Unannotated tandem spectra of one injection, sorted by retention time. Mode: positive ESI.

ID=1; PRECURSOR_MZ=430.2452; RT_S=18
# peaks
216.1236	100.0
159.0623	39.3
123.1141	21.2
115.0360	20.7
99.0401	17.4
217.1286	15.9
365.1024	12.0
242.1372	11.8
164.9326	11.4
84.0757	10.9
176.0898	10.8
177.0204	9.4
218.1303	8.8
110.0650	8.7
216.0654	8.7
178.0056	8.1
191.1174	7.9
84.0894	7.6
211.0891	7.5
87.0444	7.4
214.0104	7.3
102.0874	7.2
286.0628	7.0
319.1707	7.0
116.0419	6.9
196.8770	6.9
242.1844	6.9
333.9624	6.9
89.0554	6.7
225.1527	6.7
166.9586	6.6
79.0485	6.5
253.0357	6.5
268.0395	6.5
86.9480	6.4
202.8873	6.4
$$$$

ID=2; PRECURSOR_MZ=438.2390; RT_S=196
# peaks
438.2357	100.0
130.8850	51.5
339.2323	50.0
395.1270	46.2
231.0369	45.4
155.0652	42.4
126.9690	41.7
217.0923	41.7
356.2115	41.7
302.0517	40.1
205.9854	39.4
310.1128	36.3
348.9778	36.3
317.9681	33.3
176.0696	32.6
335.9926	32.6
257.0887	31.8
197.1022	31.1
206.9480	31.1
292.9864	30.3
258.9790	26.5
262.9029	26.5
435.9391	26.5
146.9944	25.7
327.2292	25.0
361.8575	18.9
$$$$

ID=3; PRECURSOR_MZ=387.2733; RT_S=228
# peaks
205.1290	100.0
202.1052	33.1
206.1309	15.8
265.9419	12.8
327.2371	12.8
126.0459	12.4
102.0872	12.2
178.1215	11.7
202.9416	11.5
184.1690	11.3
161.0734	10.8
203.1116	10.8
216.1215	10.8
159.0639	10.4
277.9752	10.4
317.1186	10.4
111.0058	10.1
215.0561	9.7
187.0859	9.5
269.0369	9.5
284.1503	9.5
162.0740	9.4
174.0422	9.4
196.1214	9.4
312.1857	9.4
261.0309	9.2
385.2723	9.2
145.0418	8.8
245.1497	8.8
324.2271	8.5
207.0170	8.3
207.1372	8.3
173.0602	7.4
260.0651	7.4
259.0947	7.2
215.0153	7.0
$$$$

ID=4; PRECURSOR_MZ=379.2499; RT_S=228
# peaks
183.1479	100.0
156.1353	70.3
199.1316	26.0
120.0768	17.3
286.9349	17.3
200.1253	16.9
127.0499	16.4
174.0710	16.4
154.1213	16.2
72.0761	15.7
106.0597	15.7
193.0021	15.2
357.2973	15.2
89.0517	15.0
221.1091	14.8
161.0532	14.5
181.0584	14.3
143.0925	14.1
202.1071	14.1
159.1040	13.8
197.0775	13.8
225.1085	13.8
102.0980	13.6
295.1994	13.6
375.1718	12.6
157.1393	12.4
239.1505	11.9
229.0024	11.7
234.9576	11.2
287.0763	11.0
124.0785	10.8
134.1001	10.8
248.9820	10.1
337.1530	10.1
363.1564	9.8
140.9887	9.6
$$$$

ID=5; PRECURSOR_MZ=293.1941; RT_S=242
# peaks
230.1068	100.0
212.0944	60.4
194.0794	44.5
159.0653	23.2
145.0478	19.2
193.1198	19.0
231.1131	17.9
202.1036	15.6
156.9522	15.1
257.1223	14.4
216.1239	14.2
102.1139	12.9
195.0879	12.6
170.0811	12.4
193.1398	12.2
248.1169	12.1
115.0355	11.7
239.1090	11.7
169.0897	11.3
128.1072	11.2
211.1289	11.2
102.0872	11.0
242.1102	10.8
176.0749	10.5
220.1402	10.5
101.0180	10.3
103.1006	10.3
175.0714	10.1
110.0609	9.9
111.0475	9.8
245.1473	9.8
161.0403	9.6
211.0603	9.6
82.9395	9.4
140.0388	9.4
115.0036	9.2
$$$$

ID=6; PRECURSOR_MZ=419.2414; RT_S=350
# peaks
419.2414	100.0
128.1051	16.3
371.1163	14.7
286.0666	14.5
416.2861	13.6
119.0876	13.3
245.1076	13.3
166.9975	13.1
123.1148	12.9
217.0662	12.9
219.0446	12.9
81.0549	12.4
285.1797	12.4
137.0534	12.2
186.9254	12.0
155.9752	11.7
256.9392	10.8
312.9938	10.8
341.2200	10.8
307.0229	10.6
281.0690	10.3
303.1793	10.3
333.1606	10.3
214.2085	10.1
250.1940	10.1
198.0972	9.9
149.0624	9.7
299.2567	9.7
274.0121	9.4
376.1844	9.4
212.9999	9.2
222.9186	9.2
165.0049	8.5
174.8954	8.5
261.0885	8.5
298.9439	8.3
$$$$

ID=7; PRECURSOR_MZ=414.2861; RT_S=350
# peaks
267.1212	100.0
219.1734	57.5
107.0477	40.0
163.1112	32.9
268.1273	32.0
149.0595	31.6
323.1861	19.9
285.1360	15.4
161.0774	14.3
269.1312	13.3
124.9990	11.2
121.0567	10.9
114.0379	10.6
99.0083	10.4
205.1218	9.9
108.0497	9.7
219.2002	9.4
219.1363	9.3
203.1381	8.8
337.2549	8.8
352.9928	8.8
218.8329	8.4
145.0501	8.0
177.1238	8.0
119.0672	7.8
150.0666	7.8
128.1636	7.7
50.0641	7.5
164.1109	7.5
354.2151	7.5
95.0801	7.4
320.1415	7.4
213.1624	7.2
218.7799	7.2
220.9848	7.2
160.0632	6.8
$$$$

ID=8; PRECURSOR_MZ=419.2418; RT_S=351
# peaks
419.2410	100.0
172.0730	15.0
224.1074	14.6
275.0464	14.1
136.0893	13.5
284.2038	13.5
83.0827	13.3
128.1096	12.3
185.1793	11.9
269.1248	11.9
248.9568	11.6
117.0658	11.4
325.1905	11.4
254.1272	11.2
196.1659	11.0
173.0653	10.8
219.1742	10.8
120.0506	10.6
242.9898	10.4
414.4874	10.2
56.9971	10.0
202.1042	9.8
277.0941	9.8
268.1213	9.6
133.0959	9.4
215.1085	8.3
287.8311	8.3
372.0361	8.3
162.0815	7.7
325.1654	7.7
149.0236	6.9
220.1759	6.4
333.1607	6.2
275.1552	6.0
322.8718	5.8
326.1447	5.8
$$$$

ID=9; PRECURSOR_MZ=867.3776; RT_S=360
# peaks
453.1696	100.0
454.1698	36.3
455.1673	18.3
456.1667	5.7
437.1965	5.3
438.1889	4.1
454.2484	3.6
453.2491	3.1
152.9488	3.0
437.2687	3.0
454.3705	2.9
191.9402	2.8
324.6780	2.8
446.8435	2.7
217.1570	2.7
378.2770	2.7
515.1586	2.6
167.0976	2.6
607.5496	2.5
604.5521	2.4
840.0198	2.4
566.1766	2.3
669.0573	2.3
733.0081	2.3
775.2990	2.3
543.1356	2.2
603.0942	2.2
324.2161	2.1
783.3175	2.1
625.5101	2.1
304.2428	2.0
413.7915	2.0
451.9381	2.0
457.1338	2.0
762.9011	2.0
440.0748	2.0
$$$$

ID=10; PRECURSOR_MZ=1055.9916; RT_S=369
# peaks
434.1857	100.0
434.6863	49.4
641.2908	19.1
641.7891	18.3
435.1831	16.7
435.6917	12.9
642.2869	10.4
301.1163	8.7
437.2036	7.2
555.2092	7.2
644.2091	7.1
771.2743	6.7
643.3057	6.6
640.3017	6.5
513.1749	6.4
641.2344	6.4
636.1136	6.0
312.1360	5.9
347.0016	5.5
593.2151	5.5
849.4189	5.4
257.9022	5.2
638.2210	5.2
642.8141	5.1
367.1547	4.8
642.2026	4.8
432.4724	4.7
571.2722	4.7
739.3069	4.6
500.3148	4.5
1010.3098	4.5
416.2047	4.4
644.1605	4.4
737.3246	4.4
780.0157	4.2
856.7982	4.1
$$$$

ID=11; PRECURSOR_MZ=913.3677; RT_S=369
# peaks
437.1963	100.0
499.1639	82.2
438.1982	48.8
500.1695	22.1
495.1508	14.6
439.1979	10.7
496.1681	10.6
415.2122	10.1
471.1774	9.0
437.2795	8.6
119.0842	8.3
517.1685	8.3
435.7905	8.0
438.2505	8.0
412.9511	7.0
433.9665	6.9
473.1934	6.7
503.1696	6.4
437.0570	6.1
441.2351	6.0
496.1385	6.0
498.1804	5.8
676.2184	5.8
441.7864	5.5
497.1490	5.5
462.6758	5.3
474.1235	5.3
500.2532	5.3
173.1229	5.2
368.1432	5.2
497.4695	5.2
281.1395	4.9
493.1341	4.9
495.2039	4.8
498.1505	4.8
502.2470	4.8
$$$$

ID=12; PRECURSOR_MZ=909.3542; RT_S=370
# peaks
437.1944	100.0
438.1966	29.4
499.1658	22.0
495.1552	16.4
439.2025	13.6
497.1545	11.2
491.1381	9.7
509.1416	7.3
493.1331	5.7
492.1237	5.6
489.1327	5.4
494.3090	5.3
496.1612	5.1
490.1407	4.7
498.5475	4.5
203.8119	4.4
212.9101	4.4
184.0773	4.3
491.1893	4.2
483.4929	4.1
220.0727	4.0
438.2796	4.0
495.4145	4.0
364.2139	4.0
380.4221	4.0
518.1771	3.9
451.3976	3.8
500.1772	3.8
453.1621	3.8
519.1368	3.8
420.4294	3.7
455.8217	3.7
843.1111	3.7
627.5454	3.6
437.0196	3.5
492.1727	3.5
$$$$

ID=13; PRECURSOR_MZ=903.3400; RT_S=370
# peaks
489.1374	100.0
491.1381	49.1
489.1802	43.9
490.1380	26.8
492.1312	16.1
355.0763	11.4
808.0276	11.4
215.2368	10.7
471.1660	10.7
492.0135	10.7
417.2115	10.0
341.3083	9.8
419.2441	9.8
453.1662	9.6
431.1470	8.9
491.5507	8.9
196.1798	8.8
281.1891	8.8
415.2124	8.8
485.3168	8.8
487.2280	8.6
325.0006	8.4
416.2092	8.4
119.0812	8.2
427.4074	8.2
439.1998	8.2
494.1306	8.2
589.0836	8.2
386.2755	8.0
414.2447	8.0
327.2837	7.9
337.0909	7.9
278.0778	7.7
653.2947	7.7
282.1333	7.5
469.6974	7.5
$$$$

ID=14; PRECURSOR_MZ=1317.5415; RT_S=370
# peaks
489.1369	100.0
490.1402	34.6
491.1362	34.6
437.1953	33.5
904.3405	28.3
903.3412	24.7
438.2165	23.6
507.1419	19.6
437.2773	17.7
495.1756	15.1
905.3349	14.6
906.3350	14.2
910.7756	12.6
489.4023	12.4
696.3235	12.4
449.5413	11.9
453.1562	11.9
1135.1095	10.8
493.1517	10.3
487.4694	10.1
960.1323	10.1
908.3476	9.9
907.3214	9.7
768.1043	9.4
281.9363	9.2
511.1333	9.2
627.5404	9.2
805.2669	9.0
515.1678	8.5
867.3314	8.5
900.8505	8.3
437.0529	7.9
495.1446	7.9
631.0809	7.6
829.1898	7.6
868.3586	7.6
$$$$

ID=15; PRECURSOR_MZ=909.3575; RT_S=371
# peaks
437.1942	100.0
438.1961	31.1
499.1655	26.2
491.1315	21.3
497.1559	20.0
415.2011	19.6
439.2092	19.3
399.1721	14.9
380.0227	14.2
416.2699	13.8
489.1779	12.9
493.3679	12.7
561.3060	12.4
495.1565	12.2
498.1701	11.6
495.9675	11.3
577.0073	11.3
705.2584	11.3
493.1427	11.1
215.1143	10.9
452.1960	10.4
491.2024	10.4
436.3258	10.2
568.9897	10.2
725.1237	10.0
853.2128	10.0
622.0547	9.8
834.7452	9.6
437.2709	8.9
490.1439	8.9
492.1358	8.9
258.8834	8.7
451.4819	8.7
500.1286	8.7
591.0728	8.7
736.0305	8.7
$$$$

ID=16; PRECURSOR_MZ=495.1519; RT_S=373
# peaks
437.1918	100.0
438.1952	30.6
227.1706	15.8
233.0475	15.8
144.0210	15.5
304.2320	15.5
439.1978	13.9
418.1816	13.7
433.3075	13.7
142.9983	13.5
202.1010	13.5
171.0988	13.0
303.1249	12.6
308.2183	11.9
222.1265	11.2
295.0878	11.2
209.1269	11.0
409.9947	10.5
308.2881	10.3
341.0616	10.3
233.1962	9.8
247.0499	9.8
161.0099	9.6
211.9999	9.6
243.0979	9.6
322.9641	9.6
355.2441	9.6
119.0853	9.4
471.1709	9.4
228.0103	9.1
353.0931	9.1
437.2473	9.1
266.8887	8.9
288.2152	8.7
418.2182	8.7
118.0744	7.8
$$$$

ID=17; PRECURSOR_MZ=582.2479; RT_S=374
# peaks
437.1928	100.0
438.1987	29.0
439.1973	15.1
117.1345	7.2
168.0392	7.2
165.1068	6.7
347.2236	6.4
123.1152	6.1
120.0025	5.8
125.0766	5.8
500.9640	5.7
175.1134	5.3
149.0234	5.2
304.0865	5.2
430.2552	5.2
304.7558	5.1
387.8548	4.9
260.0742	4.8
365.2090	4.8
418.2712	4.7
481.7667	4.6
474.1659	4.4
285.1793	4.3
342.2117	4.3
180.0057	4.2
233.1841	4.2
440.7626	4.2
537.1661	4.2
311.7988	4.1
529.0197	4.1
346.2020	3.9
511.9686	3.9
440.1994	3.8
167.0953	3.7
499.2969	3.6
351.8393	3.5
$$$$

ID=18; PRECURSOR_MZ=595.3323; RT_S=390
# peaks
335.1512	100.0
317.1424	48.2
353.1654	20.3
336.1573	19.2
323.1633	18.7
335.2080	15.8
539.2584	13.4
184.1256	12.9
222.1682	11.4
404.2035	11.3
184.0042	10.9
371.1812	10.9
338.1826	10.7
263.1287	10.6
274.2324	10.6
355.1695	10.6
210.1517	9.9
351.1574	9.9
98.0906	9.7
282.0261	9.7
325.1220	9.7
358.1776	9.7
509.2155	9.7
540.3023	9.7
205.0252	9.5
339.1526	9.5
189.8308	9.0
327.0532	9.0
354.1630	8.8
236.1104	8.6
308.1313	8.6
340.1411	8.6
397.0657	8.6
483.2165	8.6
280.0865	8.5
323.8938	8.5
$$$$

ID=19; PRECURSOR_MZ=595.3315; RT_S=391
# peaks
335.1539	100.0
353.1656	48.7
595.3255	32.1
336.1550	29.5
354.1691	22.7
317.1422	22.5
321.1740	16.0
315.9409	12.8
539.2651	12.6
179.1296	12.1
196.1660	10.7
135.0825	10.5
114.0911	10.4
323.1581	10.2
357.1582	10.2
222.0826	9.9
314.1345	9.4
370.2325	9.4
169.0745	9.3
320.1841	9.3
451.2064	9.3
484.2053	9.3
318.1442	9.1
358.1599	9.1
421.2164	8.9
303.2141	8.8
537.2385	8.6
317.2035	8.3
355.1621	8.3
301.2168	8.1
407.0425	7.8
285.0154	7.7
415.8525	7.7
511.0030	7.7
199.0918	7.5
246.2450	7.5
$$$$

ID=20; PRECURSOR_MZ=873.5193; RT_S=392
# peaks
595.3320	100.0
596.3342	44.9
335.1537	15.3
353.1655	11.1
597.3362	8.2
317.1445	6.7
539.2700	6.5
614.3423	3.7
598.3493	3.5
469.2536	3.4
323.1596	2.7
318.1388	2.3
336.1665	2.2
333.3603	2.1
540.2737	2.0
337.1533	1.9
339.3024	1.9
81.9361	1.8
613.3469	1.8
596.4225	1.8
223.9021	1.7
592.3833	1.7
599.3998	1.6
689.6484	1.6
164.0284	1.6
595.0530	1.6
222.8741	1.6
140.0719	1.5
579.3479	1.5
238.9230	1.5
623.1312	1.5
593.3087	1.5
767.2560	1.5
314.2788	1.4
597.0644	1.4
233.0236	1.4
$$$$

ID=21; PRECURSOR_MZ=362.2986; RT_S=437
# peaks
153.0526	100.0
113.0569	36.3
301.1365	24.6
151.0102	12.9
156.1017	12.9
339.1044	12.4
283.2596	11.7
110.0985	11.2
140.0647	11.2
215.0966	11.2
154.0619	10.8
115.0846	10.2
327.2272	10.0
125.0567	9.6
129.0540	9.6
323.9690	9.5
55.9706	9.3
340.3160	9.3
259.0559	9.1
289.2355	9.1
340.3684	8.6
114.0591	8.3
186.0376	8.3
247.2470	8.3
163.0673	8.1
341.2381	8.1
163.0495	7.9
315.0613	7.9
296.0055	7.7
325.3730	7.7
327.2726	7.6
173.0834	7.4
215.1958	7.4
145.0464	7.2
280.6957	7.1
105.0271	6.7
$$$$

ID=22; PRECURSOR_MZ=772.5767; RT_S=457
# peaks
184.0729	100.0
628.5442	16.8
185.0739	16.6
185.0784	16.2
630.5270	15.6
138.1355	14.1
157.1192	14.0
186.0759	13.0
125.0031	12.9
164.0260	12.9
632.5771	12.7
335.0212	12.5
115.0763	12.1
89.0629	11.7
208.0509	11.7
631.5708	11.5
86.0921	11.4
369.7585	11.2
629.5462	11.2
770.1500	11.0
70.0085	10.8
119.0834	10.8
341.3057	10.8
436.8952	10.8
242.2902	10.6
599.4976	10.1
93.0846	9.9
342.3449	9.9
97.0970	9.7
354.9491	9.7
437.2276	9.7
301.1375	9.3
171.1929	8.9
364.8327	8.9
633.5723	8.9
342.3057	8.8
$$$$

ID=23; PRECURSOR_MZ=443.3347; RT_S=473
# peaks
443.3347	100.0
343.2276	15.1
163.0800	12.0
440.4083	11.2
232.0776	11.0
210.2181	10.6
88.0134	10.5
109.0996	10.1
231.2184	9.8
342.3407	9.6
376.2456	9.6
240.0240	9.4
283.2689	9.4
135.0800	9.1
162.1269	9.1
193.0433	9.1
298.0817	9.1
155.0801	8.7
317.2279	8.7
195.1036	8.6
182.1216	8.4
234.1080	8.4
208.1337	8.1
200.1335	7.9
284.2705	7.7
155.0084	7.0
221.0881	7.0
164.0614	6.9
322.3074	6.9
405.3274	6.9
211.0951	6.7
237.1124	6.5
301.1405	6.3
407.3750	6.3
136.9184	6.2
209.1214	6.2
$$$$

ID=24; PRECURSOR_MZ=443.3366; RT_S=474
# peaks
443.3349	100.0
106.0811	11.9
261.1465	11.6
371.1625	11.4
256.2548	11.1
107.0789	10.6
331.1031	10.6
324.1626	10.4
405.4599	9.4
297.9893	9.0
138.9004	8.9
291.0541	8.9
327.2982	8.7
235.0825	8.5
284.2675	8.5
294.1074	8.5
110.9806	8.4
135.1148	8.4
376.2464	8.4
96.0850	8.2
361.1929	8.2
241.1374	7.7
216.1506	7.2
400.2732	7.2
441.3687	7.0
125.0013	6.7
242.0396	6.7
383.2654	6.3
116.0721	6.1
341.3230	6.1
409.3839	6.1
262.1754	6.0
323.3007	5.1
315.0052	4.9
237.1075	4.6
283.2629	4.6
$$$$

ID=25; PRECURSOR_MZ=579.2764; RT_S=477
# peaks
579.2761	100.0
576.3554	21.7
519.3016	16.1
251.0849	15.3
311.2646	11.6
232.0628	10.6
575.4073	10.5
462.2956	10.3
193.0436	10.2
223.1622	10.2
437.1917	10.2
517.3392	9.8
445.2050	9.7
140.0673	9.4
365.1175	9.2
576.2441	9.2
69.9071	9.1
107.0847	9.1
234.0870	9.1
389.1565	9.1
305.1487	8.9
278.1509	8.6
135.0825	8.3
464.2301	8.3
536.9922	8.1
112.1102	8.0
191.0602	8.0
230.1077	8.0
252.0970	8.0
266.1494	8.0
421.2410	8.0
478.3054	7.8
162.0462	7.7
576.4136	7.7
326.1628	7.5
380.2672	7.5
$$$$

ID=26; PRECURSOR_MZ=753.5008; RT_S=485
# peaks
388.2463	100.0
389.2477	28.8
184.0725	17.0
276.1172	7.8
389.3008	6.4
697.4662	4.7
186.0727	4.3
167.9516	4.0
389.1125	3.8
164.0052	3.7
573.4761	3.7
163.9874	3.5
358.8237	3.4
307.3431	3.4
404.2073	3.4
120.9669	3.3
749.5732	3.3
419.2189	3.2
749.6366	3.2
185.0708	3.2
305.9507	3.2
420.3185	3.2
145.0966	3.1
177.0707	3.0
397.2398	3.0
390.2549	3.0
419.2515	3.0
614.5656	2.9
112.9408	2.9
249.1603	2.9
309.3152	2.9
391.2817	2.9
471.2055	2.9
751.4902	2.8
299.3664	2.8
394.3134	2.8
$$$$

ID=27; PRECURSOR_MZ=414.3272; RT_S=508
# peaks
414.3284	100.0
184.0713	68.6
265.2678	60.2
117.0723	52.5
140.0672	44.2
153.0176	43.0
109.0976	42.3
161.1313	41.7
181.1198	41.7
358.1994	41.0
109.0623	39.1
143.0091	38.4
149.0891	35.9
217.1014	35.9
139.0738	34.0
132.0970	33.3
272.9405	32.7
264.2664	30.8
102.0518	30.1
153.0545	29.5
166.0637	29.5
314.1836	29.5
92.0536	28.8
98.9826	28.2
184.0961	27.6
339.2218	27.6
124.9923	26.9
136.1241	26.9
319.1997	26.9
353.3664	26.9
162.9481	26.3
315.2697	25.6
297.2759	23.1
112.0701	18.6
328.0932	17.9
$$$$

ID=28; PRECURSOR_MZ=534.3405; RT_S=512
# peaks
534.3396	100.0
422.2171	26.8
423.2195	13.7
478.2799	13.2
366.1586	11.2
222.1066	8.8
526.7271	7.2
479.2802	6.8
235.0882	6.3
309.1300	6.2
363.1768	6.2
151.1079	5.8
139.0689	5.6
322.2144	5.4
475.2990	5.4
281.1020	5.2
367.1669	5.2
421.1789	5.1
300.9817	4.8
142.0383	4.7
195.0674	4.7
279.1612	4.7
431.2990	4.6
221.1293	4.4
531.0608	4.4
285.1324	4.3
250.1183	4.2
332.3081	4.2
476.2980	4.2
140.0670	4.1
318.1986	4.1
475.3371	4.1
404.1914	4.0
423.2989	4.0
168.0805	3.9
185.0762	3.9
$$$$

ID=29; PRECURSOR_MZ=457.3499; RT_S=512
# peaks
457.3519	100.0
177.1686	6.8
164.1580	5.0
150.0517	4.8
118.0830	4.6
259.2349	4.5
136.9322	4.4
163.1637	4.2
275.2768	4.2
175.1476	4.1
260.2608	4.1
263.1673	4.1
95.0839	4.0
243.1816	3.8
107.0824	3.5
157.0966	3.4
242.1814	3.4
121.0960	3.4
150.1296	3.4
237.1071	3.4
188.1556	3.3
149.1278	3.2
136.1170	3.2
314.1409	3.1
323.1571	3.1
219.1709	3.0
189.1686	2.9
163.1434	2.8
226.1621	2.8
244.8864	2.8
117.1044	2.7
233.1538	2.7
332.2610	2.7
145.1014	2.6
241.1616	2.6
267.1486	2.6
$$$$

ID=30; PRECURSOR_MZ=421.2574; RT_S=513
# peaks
421.2551	100.0
153.0533	55.1
171.1363	45.3
184.0732	21.9
97.0245	14.0
309.1346	12.9
133.0982	12.7
98.9292	12.5
364.8628	12.0
370.3088	11.8
228.1247	11.6
101.0522	11.4
171.1138	11.2
310.1538	10.7
361.2684	10.5
86.0901	10.3
163.1042	10.3
127.0432	10.0
172.1434	10.0
130.0950	9.4
340.3101	9.4
338.2450	9.2
99.0400	9.1
264.2652	9.1
203.1411	8.9
250.1060	8.9
122.9715	8.7
173.1280	8.7
269.1411	8.5
303.0929	8.2
339.1962	8.2
219.1653	8.0
323.1111	8.0
322.1221	7.8
254.1335	7.6
345.2305	7.6
$$$$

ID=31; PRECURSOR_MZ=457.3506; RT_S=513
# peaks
457.3515	100.0
259.2394	13.4
177.1583	10.0
428.4270	9.9
187.1510	9.4
151.1496	9.2
243.1944	8.6
203.1851	8.3
295.1924	8.2
260.2574	8.0
189.1658	7.9
87.0408	7.5
127.1126	7.5
271.2388	7.5
139.0738	7.3
326.2057	7.2
395.3212	7.2
217.1600	7.0
359.2009	7.0
148.9387	6.5
193.1595	6.3
203.0863	6.3
317.1963	6.2
396.1398	5.9
454.3417	5.9
455.3422	5.9
258.1356	5.6
313.2682	5.5
355.2223	5.5
452.0988	5.5
336.1717	5.4
421.3386	5.4
235.1373	5.2
242.1756	5.2
280.2665	5.2
191.1479	5.1
$$$$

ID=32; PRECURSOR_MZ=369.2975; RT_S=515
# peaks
369.3003	100.0
324.3257	25.2
154.0794	15.8
155.1818	14.8
100.1052	14.4
149.1183	12.3
186.0459	12.3
283.2831	12.3
325.3338	12.3
212.1364	12.1
110.9723	11.9
310.3515	11.5
123.1127	11.2
280.1335	11.0
109.1018	10.8
184.0705	10.8
183.2072	10.6
257.2294	10.6
231.0797	9.6
102.0880	9.4
351.2064	9.2
125.0880	9.0
230.1348	8.5
91.0474	8.3
81.0675	6.2
120.0550	6.0
262.1787	5.2
$$$$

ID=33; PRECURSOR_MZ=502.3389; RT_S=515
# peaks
179.0692	100.0
197.0812	99.4
151.0739	53.1
133.0627	30.3
105.0665	21.8
121.0612	18.5
165.0877	16.9
239.0882	16.7
161.0607	15.2
180.0735	14.5
134.0655	13.9
198.0844	13.8
236.1271	13.7
149.0577	13.5
123.0774	12.6
215.0910	11.4
166.0817	11.2
203.0719	10.0
161.0784	9.1
199.0918	9.1
392.2035	9.1
152.8923	8.6
178.8185	8.6
175.0773	8.5
426.2822	8.3
107.0826	7.9
152.0785	7.8
254.1526	7.8
164.1125	7.7
356.2872	7.7
153.0780	7.6
237.1229	7.6
253.0984	7.4
91.0512	7.3
101.0642	7.3
182.1567	7.1
$$$$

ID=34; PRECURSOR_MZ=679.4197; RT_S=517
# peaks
679.4178	100.0
268.1239	6.7
677.3949	6.5
324.1903	5.7
434.1926	5.3
376.3122	4.9
267.1215	4.7
337.1824	4.6
323.1823	4.5
495.2772	4.4
421.2657	3.9
370.3781	3.8
535.3309	3.6
473.2543	3.5
551.3381	3.5
307.1732	3.4
350.2350	3.3
252.1381	3.2
534.3447	3.2
272.9836	3.1
421.2126	3.1
432.6511	2.9
439.2085	2.9
676.6309	2.8
433.1888	2.8
251.1291	2.7
108.0517	2.7
199.1649	2.7
184.0724	2.7
206.1315	2.7
349.2462	2.7
472.2516	2.7
607.3830	2.7
165.1202	2.6
249.1151	2.6
415.2166	2.6
$$$$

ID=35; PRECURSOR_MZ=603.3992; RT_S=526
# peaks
603.3995	100.0
544.3815	34.0
409.2718	30.3
543.3753	27.4
361.2092	24.8
521.3986	24.4
279.2091	22.0
333.1395	21.8
418.2922	20.5
411.2769	19.4
301.1884	17.7
177.1275	15.3
545.3881	14.8
491.2650	14.4
387.2572	14.2
273.0296	13.3
346.1734	13.1
431.2597	12.9
124.0896	12.8
269.1545	12.8
340.0502	12.8
386.2173	12.6
297.0947	12.0
95.0822	11.8
389.2024	11.6
491.3000	11.6
361.2651	11.5
99.0401	11.3
316.1391	11.3
360.2532	11.1
175.1350	10.9
263.2035	10.9
353.2056	10.9
163.1427	10.7
293.1690	10.7
325.2138	10.7
$$$$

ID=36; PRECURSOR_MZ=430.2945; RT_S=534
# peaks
430.2925	100.0
318.1685	32.3
167.0704	19.1
319.1769	14.4
149.0574	11.8
311.2994	11.1
86.0903	10.0
156.0450	9.6
197.0917	9.6
93.0676	9.3
122.1047	9.3
126.0951	9.3
172.9906	9.1
375.3260	9.1
178.9969	9.0
191.1758	9.0
157.0125	8.8
159.0992	8.8
237.2946	8.8
195.0670	8.6
376.3549	8.6
119.0818	8.4
159.0140	8.3
125.0037	8.1
178.0938	8.1
124.1163	8.0
227.0905	7.7
234.1512	7.7
240.1879	7.7
314.0222	7.4
189.0161	6.8
427.3350	6.8
121.0614	6.7
213.0874	6.7
301.1965	6.7
427.3038	6.7
$$$$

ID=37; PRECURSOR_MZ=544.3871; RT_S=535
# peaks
225.0762	100.0
207.0645	34.0
179.0691	26.0
161.0591	15.0
243.0847	14.1
197.0802	9.5
226.0790	9.3
151.0754	8.3
264.1250	8.1
189.0531	8.0
265.1222	7.0
133.0636	5.5
434.2529	4.8
121.0701	4.8
266.1270	4.5
181.0630	3.6
181.1175	3.3
269.0652	3.3
435.2602	3.3
107.0478	3.2
204.1926	3.2
190.0546	3.1
111.0772	3.1
154.9024	3.1
190.1437	3.1
223.0675	3.0
227.0847	3.0
123.0423	3.0
221.0798	3.0
337.1959	3.0
355.1990	2.9
84.0770	2.8
119.0488	2.8
144.0788	2.8
109.0604	2.8
163.0748	2.8
$$$$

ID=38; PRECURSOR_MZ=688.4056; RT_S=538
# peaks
688.4043	100.0
629.4132	41.5
318.1735	39.3
685.4299	19.0
184.0720	16.8
628.3821	16.7
686.4384	15.2
337.1815	13.9
336.1803	13.3
608.4319	12.8
516.2504	12.3
282.1479	12.2
283.1560	11.9
456.2380	11.8
301.1616	11.2
228.1790	10.8
254.1547	9.8
300.1585	9.7
147.1152	9.3
411.2404	9.1
607.4397	9.0
630.4084	9.0
547.4091	8.7
461.3601	8.4
222.1419	8.1
250.1440	8.1
551.4858	7.9
686.5132	7.9
522.0625	7.8
319.1701	7.6
157.1668	7.5
194.0698	7.5
212.1046	7.5
435.2761	7.5
228.1339	7.4
186.1681	7.3
$$$$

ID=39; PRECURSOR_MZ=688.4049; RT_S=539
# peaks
688.4020	100.0
318.1728	28.1
685.4400	27.2
628.3872	21.5
608.4421	20.4
338.1870	19.7
629.4110	19.6
300.1638	16.7
568.3561	12.8
301.1614	11.7
686.4510	11.2
295.1618	10.9
569.3729	10.8
205.1395	10.6
631.4291	10.6
378.1863	10.5
282.1569	9.9
333.0994	9.9
184.0747	9.5
456.2312	9.3
210.0888	9.2
200.1620	8.9
336.1810	8.8
394.2468	8.8
452.2643	8.8
396.2055	8.7
308.1530	8.4
623.7275	8.4
49.0217	8.3
232.1265	8.3
174.1131	8.2
369.2047	8.0
496.3135	8.0
548.4118	8.0
628.3081	8.0
630.4193	8.0
$$$$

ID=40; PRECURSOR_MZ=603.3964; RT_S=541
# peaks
603.3952	100.0
409.2670	36.5
543.3722	35.1
542.3503	26.7
544.3809	24.5
274.1429	22.9
325.2146	22.2
521.3995	18.6
490.2367	16.8
491.2821	15.6
155.0679	14.8
246.1434	14.6
430.2144	14.2
297.0978	12.7
326.2178	12.7
220.1582	12.3
315.1710	12.3
234.0778	12.2
292.2082	12.0
387.2558	12.0
601.4278	11.8
312.7408	11.3
370.1995	11.3
207.0682	10.8
355.2261	10.8
411.1998	10.8
431.2378	10.8
482.3293	10.6
524.3947	10.6
205.0710	10.4
302.1281	10.4
390.1913	10.4
475.3751	10.2
223.1501	10.1
313.1803	10.1
102.0880	9.9
$$$$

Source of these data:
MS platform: maXis
Run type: blank
Title: 3D WinCF Tubes
Accession: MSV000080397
